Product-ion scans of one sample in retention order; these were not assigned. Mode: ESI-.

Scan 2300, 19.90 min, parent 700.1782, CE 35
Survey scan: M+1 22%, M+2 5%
Ion m/z	Intensity
481.189	100
598.289	4

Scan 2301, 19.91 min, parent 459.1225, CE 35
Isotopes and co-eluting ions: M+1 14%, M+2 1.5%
Ion m/z	Intensity
200.116	7
218.062	100
219.096	8
240.045	18
330.074	6
441.149	4

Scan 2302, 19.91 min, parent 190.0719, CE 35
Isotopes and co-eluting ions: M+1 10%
Ion m/z	Intensity
88.903	6
145.970	100

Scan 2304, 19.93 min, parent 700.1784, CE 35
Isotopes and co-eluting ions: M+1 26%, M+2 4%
Ion m/z	Intensity
481.231	100

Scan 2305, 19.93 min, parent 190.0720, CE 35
Ion m/z	Intensity
88.877	7
145.925	100

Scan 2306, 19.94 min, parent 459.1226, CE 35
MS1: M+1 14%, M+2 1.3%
Ion m/z	Intensity
200.078	6
218.067	100
219.081	7
240.055	18
330.099	6
441.174	4

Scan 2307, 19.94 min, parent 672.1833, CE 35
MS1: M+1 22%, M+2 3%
Ion m/z	Intensity
218.122	17
366.143	34
402.288	22
480.203	15
481.242	100
503.197	13
540.939	16
546.201	14
635.347	24
653.616	11

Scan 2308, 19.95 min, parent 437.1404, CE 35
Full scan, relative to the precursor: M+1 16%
Ion m/z	Intensity
218.118	100
240.013	9
268.171	10
316.185	39
317.205	22
376.236	93
377.233	51
401.118	9
418.104	37
419.117	35

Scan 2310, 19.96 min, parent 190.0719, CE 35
Ion m/z	Intensity
88.978	7
145.977	100

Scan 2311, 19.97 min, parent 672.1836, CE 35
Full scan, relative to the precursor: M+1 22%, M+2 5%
Ion m/z	Intensity
218.098	10
481.220	100
497.151	4
518.417	4
542.871	4
590.210	4
626.347	13
627.692	8
636.313	11
654.784	11

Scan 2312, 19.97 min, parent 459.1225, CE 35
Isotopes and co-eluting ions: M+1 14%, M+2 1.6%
Ion m/z	Intensity
200.089	6
218.058	100
219.119	9
240.029	18
330.043	6
441.150	4

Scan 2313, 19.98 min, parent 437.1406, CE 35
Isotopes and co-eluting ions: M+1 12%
Ion m/z	Intensity
218.158	100
246.264	13
306.149	15
316.355	29
316.968	23
347.323	13
376.190	87
377.197	83
418.167	63
419.198	27

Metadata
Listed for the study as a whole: food metagenome, blank sample
Mass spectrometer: LTQ-FT (Thermo Fisher Scientific)
Sample: organism: food metagenome; food: Cheese (Parmesan)
Data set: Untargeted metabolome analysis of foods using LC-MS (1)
